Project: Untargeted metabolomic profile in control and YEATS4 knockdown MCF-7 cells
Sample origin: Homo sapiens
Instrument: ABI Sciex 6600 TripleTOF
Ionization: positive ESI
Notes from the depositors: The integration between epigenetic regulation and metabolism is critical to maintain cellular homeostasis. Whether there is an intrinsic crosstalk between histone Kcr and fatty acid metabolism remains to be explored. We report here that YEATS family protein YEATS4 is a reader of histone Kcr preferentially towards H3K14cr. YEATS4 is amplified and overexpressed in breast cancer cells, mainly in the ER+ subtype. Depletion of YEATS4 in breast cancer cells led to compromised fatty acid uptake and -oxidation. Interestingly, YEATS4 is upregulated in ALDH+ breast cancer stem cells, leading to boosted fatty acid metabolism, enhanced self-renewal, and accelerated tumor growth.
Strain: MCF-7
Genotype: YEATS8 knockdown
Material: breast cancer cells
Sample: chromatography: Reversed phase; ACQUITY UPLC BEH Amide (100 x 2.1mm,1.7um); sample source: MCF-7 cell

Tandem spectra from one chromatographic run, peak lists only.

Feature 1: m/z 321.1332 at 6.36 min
strong (>30%): 148.0469 157.0635
medium (5-30%): 130.0525 84.0452 102.0401 143.0875 147.0790 174.0911 187.1112 41.0332 44.0531 46.0585 70.0710 73.0081 85.0104 86.0854 98.9827 101.0629 105.0027 128.0219 131.0191 136.0337 140.0376 140.9922 154.8347 158.0302 163.0354 166.0024 184.0862 185.0408 188.0158 191.9909 195.9760 201.0389 219.0877 220.9513

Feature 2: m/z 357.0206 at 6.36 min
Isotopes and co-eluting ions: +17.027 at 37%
strong (>30%): 247.1058 296.9971 201.0947 70.0675 160.0649 311.0123 143.0875 229.1565 267.0208 244.1719 253.0105
medium (5-30%): 142.0923 298.1584 340.2011 84.0839 86.0606 124.0038 130.0509 148.0521 170.0832 171.0817 184.0671 209.0113 238.9950 250.9959 287.9055 295.0193 129.1118 131.0239 132.0684 137.9747 147.1113 148.9512 152.0753 173.1004 207.0249

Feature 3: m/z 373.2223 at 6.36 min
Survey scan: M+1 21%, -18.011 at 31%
strong (>30%): 129.1070
medium (5-30%): 84.0852 70.0663 181.1085 198.0927 218.0115 240.1458 244.1719 60.0476 85.0338 91.0433 116.0767 145.0577 163.0713 222.1311 249.9972
weak (<5%): 73.0237 115.0282 127.0363 128.0759 136.0681 136.9679 138.0457 147.1233 153.0770 153.8691 184.9834 189.0424 196.0154 200.0041 210.1303 216.1314 255.1543 258.1532 262.3247 268.1036

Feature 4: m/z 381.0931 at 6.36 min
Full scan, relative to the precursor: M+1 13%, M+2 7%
strong (>30%): 76.0251 129.1102 139.9378 146.9869 162.0195 198.0967 270.9438 276.0756 335.0109 51.8971 109.0605 110.0490 119.0879 120.0760 126.0609 130.0509 153.0752 154.0330 165.0965 168.0038 172.8491 174.1022 179.0321 180.0188 181.0896 182.0288 187.1266 190.0931 196.0114 196.9669 205.7792 206.0696 219.0773 224.0202 226.1138 254.1339

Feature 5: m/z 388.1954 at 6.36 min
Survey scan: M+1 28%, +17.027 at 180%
strong (>30%): 129.0575 115.0343 46.0642
medium (5-30%): 70.0652 111.0479 147.0670 163.0802 242.0661 259.1047 289.1707 308.9240 133.0895 135.0324 136.0615 142.0990 143.1194 153.0700 156.0594 164.0274 169.1424 177.9563 183.0161 185.1096 189.8761 196.0095 198.1046 199.0750 210.0590 217.0870 227.8372 229.1246 291.1169 294.2256 296.0968 300.3172 302.0244

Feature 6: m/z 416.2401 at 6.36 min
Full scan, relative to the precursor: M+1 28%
strong (>30%): 416.2421
medium (5-30%): 175.1236 286.1602 269.1309 84.0478 101.0728 114.0581 268.1496 112.0900 226.1243 252.1081
weak (<5%): 70.0710 71.0876 115.0900 116.0736 129.0575 158.1079 204.1334 227.1081 242.1339 243.1562 398.2343 130.1262 131.0915 133.0911 143.1194 153.8935 154.0749 155.0796 163.0444 164.8564 170.8281 171.0762 245.1127 248.1230 251.1228

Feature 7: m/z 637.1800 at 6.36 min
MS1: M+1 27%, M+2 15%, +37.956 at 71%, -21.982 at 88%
strong (>30%): 330.0826
medium (5-30%): 416.2364 175.1292 508.1088 591.8201
weak (<5%): 52.0623 58.9376 80.9171 114.0611 123.0573 126.0482 131.0947 152.0459 154.0697 171.0927 183.1245 184.2101 214.7720 226.0927 255.0578 258.8672 268.1220 269.1539 279.2018 290.0892 290.9755 308.0946 312.0839 339.2117 358.0028 380.1997 398.2231 412.0836 420.8049 428.9594 435.4103

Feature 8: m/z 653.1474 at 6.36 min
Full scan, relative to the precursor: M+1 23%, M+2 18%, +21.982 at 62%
strong (>30%): 346.0532 653.1450
medium (5-30%): 330.0775 635.1437 524.0942 352.0686
weak (<5%): 601.1423 633.2148 636.1322 129.1022 154.9641 189.9691 218.0301 235.0551 268.9810 272.9786 282.0126 308.0897 327.1401 329.2380 332.3897 336.7185 341.0545 346.8432 362.8293 364.0537 370.0769 374.0237 407.9289 442.2078 452.2891 454.7162 457.8623 473.0919 486.3119 523.2419

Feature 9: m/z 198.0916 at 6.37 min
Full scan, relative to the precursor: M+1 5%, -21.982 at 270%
strong (>30%): 98.9799 153.0700
medium (5-30%): 54.9736 71.9576 95.0599 97.0031 108.1276 128.1157 154.9029 174.9210 180.1094 124.9085 127.9376 129.1134 129.8619 130.8824 131.8425 134.8740 135.0732 136.9828 138.8295 139.0797 140.8637 148.1376 152.0147 152.8979 153.8465 154.1011 156.0419 161.0978 164.0491 165.1200 165.8287 177.9357 181.8488 187.2208

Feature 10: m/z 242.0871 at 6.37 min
strong (>30%): 184.0805 137.0042 86.0972 71.0758 166.0640 125.0028 104.1075
medium (5-30%): 106.9937 98.9785 183.0123 60.0836
weak (<5%): 57.0349 80.9765 99.9822 165.0063 45.0521 56.0500 58.0637 64.9610 85.0714 87.0072 93.0862 110.0697 111.0538 118.1160 120.0545 121.1039 121.9110 150.9820 166.8709 169.0566 171.0983 172.9748 177.9169 224.0371

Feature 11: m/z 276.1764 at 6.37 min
strong (>30%): 175.1255 70.0664 74.0626 158.0956 146.0904 112.0900 60.0563
medium (5-30%): 116.0722 100.0778 276.1737 72.0816 115.0886 84.0466 144.0794 232.1489 130.1022 241.1378 56.0532 86.0594 102.0600 147.0824 198.0967 213.1460 234.1940 259.1500
weak (<5%): 113.0786 114.1032 129.1071 133.1025 140.0925 141.0706 152.0840 155.0866 156.0718 157.1129 164.0761

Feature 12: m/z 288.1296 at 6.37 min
strong (>30%): 156.0806 110.0726
medium (5-30%): 70.0652 173.0986 175.1236 185.0447 84.0478 183.0865
weak (<5%): 57.0328 74.0626 95.0654 97.0308 104.1147 119.0864 125.0735 242.0705 85.0325 112.1168 113.0771 115.0886 116.0676 123.0308 126.0672 127.0522 130.0589 138.0672 139.0399 140.0327 146.0819 149.0318 151.0580 156.9878 158.0037 160.0258 167.0017 169.0639

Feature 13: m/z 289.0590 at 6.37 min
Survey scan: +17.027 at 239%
strong (>30%): 186.0343 110.0726 158.0338 112.0260 140.0227 156.0788 243.0489
medium (5-30%): 70.0687 98.0134 111.0790 157.0829 169.0438 215.0584 43.0607 61.9165 63.9658 66.0861 72.0852 74.9336 81.0600 87.0360 95.9953 99.0583 116.0192 129.1055 130.0557 141.0389 146.9256 150.0665 163.0713 165.1002 168.0166 169.9953 175.8329 178.9438 181.0574

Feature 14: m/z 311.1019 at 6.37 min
strong (>30%): 78.0194 84.0466
medium (5-30%): 85.0519 110.0726 164.0257 79.0219 130.0509 165.0261 70.0675 76.0251 118.0213 119.0204 131.0642 145.0358 156.0841 236.0711 57.0700 60.9911 103.0605 116.0691 144.0305 146.0140 147.0228 162.0321 172.0297 177.9938 181.0537 182.0611 190.0582 214.1361 227.2480 237.1303 125.8369 127.0633 128.0776 132.0620

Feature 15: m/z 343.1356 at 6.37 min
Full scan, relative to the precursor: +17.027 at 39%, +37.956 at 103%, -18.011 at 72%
strong (>30%): 70.0675 127.0839 84.0839 85.0286
medium (5-30%): 86.0659 112.0870 155.0884 215.1594 240.0761 240.2438 244.1720 47.9517 61.0317 65.8931 72.0852 76.0410 77.0135 78.0257 98.9757 110.0726 118.0168 130.0461 145.0527 147.0245 163.0372 165.0243 189.0869 190.0253 194.0860 197.0636 200.1095 209.1272 216.1418 218.8860 227.0340 232.0676

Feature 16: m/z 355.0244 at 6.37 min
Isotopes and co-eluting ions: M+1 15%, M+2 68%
strong (>30%): 295.0049 247.1014 309.0155 143.0842 160.0649 201.0928 355.0283 70.0664 265.0267
medium (5-30%): 251.0049 195.9623 258.1555 99.0932 132.0717 155.0849 157.0988 205.0078 207.0189 207.9967 97.0806 141.1107 142.0840 169.1022 199.9982 248.9983 58.0659 84.0710 88.0432 102.0557 111.0953 114.0641 130.0525 131.0932 158.0532 187.0728 189.0038

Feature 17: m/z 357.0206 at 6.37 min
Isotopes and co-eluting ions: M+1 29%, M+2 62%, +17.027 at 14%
strong (>30%): 296.9948 247.0970 143.0875 160.0631 311.0149
medium (5-30%): 201.0948 267.0232 253.0016 132.0749 142.0790 209.0134 70.0722 84.0801 86.0985 113.1175 116.0722 129.1039 141.1074 152.0806 155.0901 157.1023 173.0950 187.0766 195.9426 206.9967 221.0119 223.0012 229.0906 238.9929 244.1720 250.9893 265.0290 295.0073 298.1512 309.0254 340.2142

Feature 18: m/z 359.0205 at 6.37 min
strong (>30%): 313.0107 247.1036 298.9987 359.0194 160.0649 201.0928 143.0825 255.0084 269.0180
medium (5-30%): 102.0571 157.1023 208.9972 240.9828 297.0045 56.0521 86.0972 99.0932 104.1104 141.1040 142.0823 184.0786 211.0134 223.0138 246.1899 252.9993 261.1402 267.0232 171.0781 173.0912 185.0332 187.0690 188.0872 191.0204 193.0029 197.9385 199.9704

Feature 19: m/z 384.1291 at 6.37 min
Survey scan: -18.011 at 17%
strong (>30%): 252.0814
medium (5-30%): 234.0736
weak (<5%): 384.1313 162.0840 192.0610 188.0621 206.0676

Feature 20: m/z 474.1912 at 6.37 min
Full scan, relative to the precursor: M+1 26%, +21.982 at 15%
strong (>30%): 327.1351
medium (5-30%): 252.0859
weak (<5%): 474.1931

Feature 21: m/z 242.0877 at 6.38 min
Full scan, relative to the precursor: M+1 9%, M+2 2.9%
strong (>30%): 86.0998 184.0786 137.0042 166.0658
medium (5-30%): 104.1089 125.0043 106.9951 165.0009 98.9869 71.0770 60.0836
weak (<5%): 58.0702 80.9765 109.0180 116.0313 134.0706 141.0423 183.0200

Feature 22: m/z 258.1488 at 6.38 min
strong (>30%): 104.1104 125.0043
medium (5-30%): 86.0985 184.0786 166.0677 60.0825
weak (<5%): 98.9869 71.0734

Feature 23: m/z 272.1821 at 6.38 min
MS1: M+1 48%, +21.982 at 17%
strong (>30%): 104.1104
medium (5-30%): 70.0664 86.0998 125.0043 184.0767 166.0677 116.0752 112.0885 175.1311 169.0694 178.9908 181.9928 272.1782
weak (<5%): 60.0846 75.0309 84.0427 96.9380 98.0676 98.9939 114.0566 123.0838 151.0563 158.0956 168.0239 197.0695 213.1337 226.0885 255.1588

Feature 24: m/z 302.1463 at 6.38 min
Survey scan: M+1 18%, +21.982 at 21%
strong (>30%): 86.0620 143.0875
medium (5-30%): 132.0685 171.0836 245.1216
weak (<5%): 70.0675 68.0530 168.0749 58.0680 84.0466 110.0800 114.0551 175.1274 231.1073 241.0919 285.1295

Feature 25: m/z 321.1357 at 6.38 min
strong (>30%): 148.0487 157.0636
medium (5-30%): 86.0620 130.0573 143.0858 44.0503 102.0429 131.0256 132.0652 174.0911 201.0430 211.0236 70.0687 84.0543 89.8697 95.0571 101.0742 107.9465 111.0583 114.0536 120.0468 128.0283 129.0177 137.0765 139.0532 140.0210 146.9682 152.0130 154.0610 162.0374 162.8811 171.0854 175.0232 193.0712 209.1435 229.0289

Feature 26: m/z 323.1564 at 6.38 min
strong (>30%): 177.0370 130.0509
medium (5-30%): 296.8204 126.0562 131.0513 84.0491 92.0167 120.0699 129.0719 144.0676 181.0669 85.0454 138.0639 185.0523 288.0677 57.0530 70.0675 76.0423 83.0664 104.0602 112.0424 113.0338 118.0061 122.0647 141.0540 145.9800 148.0418 156.0665 157.0688 158.0302 160.0062 163.0964 164.0761 168.0749 169.0712 186.0804

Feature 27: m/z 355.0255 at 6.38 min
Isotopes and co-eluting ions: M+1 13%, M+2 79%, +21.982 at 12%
strong (>30%): 295.0000 247.1036 355.0230 160.0649 309.0254 143.0858 70.0675 251.0160 265.0267
medium (5-30%): 201.0968 258.1533 205.0018 130.0509 195.9603 207.0169 126.0593 142.0806 157.1041 169.1041 177.0407 187.0786 229.0863 248.9961 263.0103 311.0371 82.0665 84.0710 88.0406 97.0806 98.0676 99.0946 116.0691 131.0545 132.0733 141.1074 146.0497

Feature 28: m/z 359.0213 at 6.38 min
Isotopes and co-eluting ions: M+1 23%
strong (>30%): 247.0970 298.9962 359.0194 143.0875 160.0649 313.0182
medium (5-30%): 269.0226 70.0664 141.1057 201.0968 243.0073 255.0084 295.0024 355.0309 72.0828 86.0620 116.0737 142.0756 181.9871 184.0862 203.0967 209.0053 240.9937 252.9904 145.0459 157.0812 158.0585 167.0271 171.0854 175.0623 183.0447 187.1151 188.0872 189.0927 193.0068 195.9466

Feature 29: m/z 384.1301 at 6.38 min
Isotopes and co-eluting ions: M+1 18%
strong (>30%): 252.0837
medium (5-30%): 234.0693 162.0875
weak (<5%): 206.0737 192.0571 136.0665 188.0660

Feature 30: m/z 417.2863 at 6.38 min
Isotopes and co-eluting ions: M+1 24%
strong (>30%): 417.2894
medium (5-30%): 252.0814 189.1642 86.0998 130.0910
weak (<5%): 60.0814 84.0814 175.1236 162.0786 245.1150 287.1692 399.2896 171.1185 229.1331 46.0642 70.0675 100.1157 115.0388 129.0624 192.0610 199.1187 201.1307 210.0855 227.1124 234.0779 251.3078 258.1533 270.2064 276.1714 286.1794 290.1682 312.1957 371.2729 373.2876 400.2253

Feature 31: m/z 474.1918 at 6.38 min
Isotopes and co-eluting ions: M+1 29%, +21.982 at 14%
strong (>30%): 327.1351
medium (5-30%): 417.2894
weak (<5%): 474.1962 345.1415

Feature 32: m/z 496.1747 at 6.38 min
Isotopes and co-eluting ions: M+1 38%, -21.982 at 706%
strong (>30%): 327.1301
medium (5-30%): 367.1332 349.1136 474.1901 345.1415 478.1646 69.0735 324.1122 363.0168 428.1798
weak (<5%): 135.0912 155.1496 159.0583 169.1278 177.9057 188.0910 201.1147 205.8135 218.1713 234.2908 270.1579 275.1424 278.8121 283.2294 284.1171 290.9780 296.2033 304.7171 326.1243 331.3939 334.3965 342.2027 348.1217 350.1411 352.3061 359.9707

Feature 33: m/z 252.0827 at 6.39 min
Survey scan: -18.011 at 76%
strong (>30%): 98.0647 104.1117 162.0819 56.0499 101.0628 110.0975 46.9006 59.0260 60.0453 68.0540 72.0827 84.0503 85.0285 92.0813 99.0567 107.0793 111.0433 114.0595 116.0372 117.9967 120.0667 128.0694 131.0576 136.0679 137.0484 143.0621 144.0741 148.0177 152.0786 155.1232 161.0815 161.8423 164.9970 165.9841 166.9760 167.8197

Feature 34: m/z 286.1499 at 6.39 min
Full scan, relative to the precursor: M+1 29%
strong (>30%): 70.0663
medium (5-30%): 127.0932 185.0444 189.0963 56.9383 71.0745 84.0787 85.0285 86.0644 95.0488 101.0613 104.1059 107.0866 110.0725 112.0601 116.0750 139.0447 143.8802 149.0745 155.0706 165.0674 166.0421 167.0414 179.1937 193.0065 197.1008 224.1020 225.1952 237.9118 240.0910 250.0947 252.1815 268.1470 188.0580 189.9185 190.1239

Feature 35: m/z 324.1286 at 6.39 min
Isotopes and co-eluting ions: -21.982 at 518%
strong (>30%): 211.0764 130.0556 186.0264 324.1320 46.0651 76.0225 177.0386 243.0551 78.9893 84.0477 113.0366 131.0608 178.0442 187.0841 193.0710 204.0408 214.0268 250.1258 296.8176
medium (5-30%): 102.0541 112.9261 126.0544 127.0647 129.0702 132.0489 140.0191 145.0406 149.0248 153.8620 154.0451 158.0141 161.0155 180.8247 181.0534 182.0722 185.0329

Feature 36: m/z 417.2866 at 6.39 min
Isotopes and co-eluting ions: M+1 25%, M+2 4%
strong (>30%): 417.2888
medium (5-30%): 189.1678 130.0892
weak (<5%): 86.0984 245.1234 60.0835 84.0825 229.1243 100.1156 201.1284 287.1736 296.2077 304.2066 399.2778 70.0663 88.0405 143.1613 171.1109 173.0966 175.1569 203.8481 246.1476 282.8625 290.1846 358.2152 415.3103

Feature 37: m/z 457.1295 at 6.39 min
strong (>30%): 417.2802
medium (5-30%): 439.1215 189.1639 156.0821 359.1521
weak (<5%): 70.0674 84.0825 130.0876 213.1416 243.0946 245.1168 277.0709 341.1346 414.1197 420.8563 159.1060 166.0837 167.8598 181.2180 183.1015 187.0745 214.8006 215.9948 233.0617 242.9675 248.1205 251.7509 260.1982 279.1169 287.1736 293.1271 305.0749 305.7798 307.7983 316.1310 330.3300

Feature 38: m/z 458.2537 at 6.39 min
strong (>30%): 458.2498
medium (5-30%): 343.1856 197.1087 361.2031 70.0651 214.1358 315.1921 410.2451 440.1204 72.0863 115.0884 116.0796 129.1069 130.0556 140.0824 156.0838 173.0984 213.1231 244.0992 245.0882 255.1629 286.1884 308.1337 360.1675 416.2302 422.1171 432.8447 439.1244 440.2265 454.7277
weak (<5%): 169.0655 172.1051 180.0544 183.1623 184.0783 230.1359

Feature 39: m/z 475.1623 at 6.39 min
strong (>30%): 328.1420 327.1296 475.1570
medium (5-30%): 346.1417
weak (<5%): 458.1325 458.2649 129.1085 255.0485 413.1508 422.2615 457.1614

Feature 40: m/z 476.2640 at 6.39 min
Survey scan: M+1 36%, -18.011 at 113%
strong (>30%): 328.1319 329.1407 327.1296
medium (5-30%): 175.1308 213.0944 229.1413 302.1437 346.1522 458.2498 96.1150 114.0640 116.0720 133.0942 163.0639 231.1091 284.1427 330.0797 330.1920 434.2522 471.7382 115.0899 120.9677 134.0525 147.1146 158.1060 172.8378 232.8686 233.2763 242.1227 246.1631 251.3185 251.7309 256.1382 259.1497 341.1917 347.1753
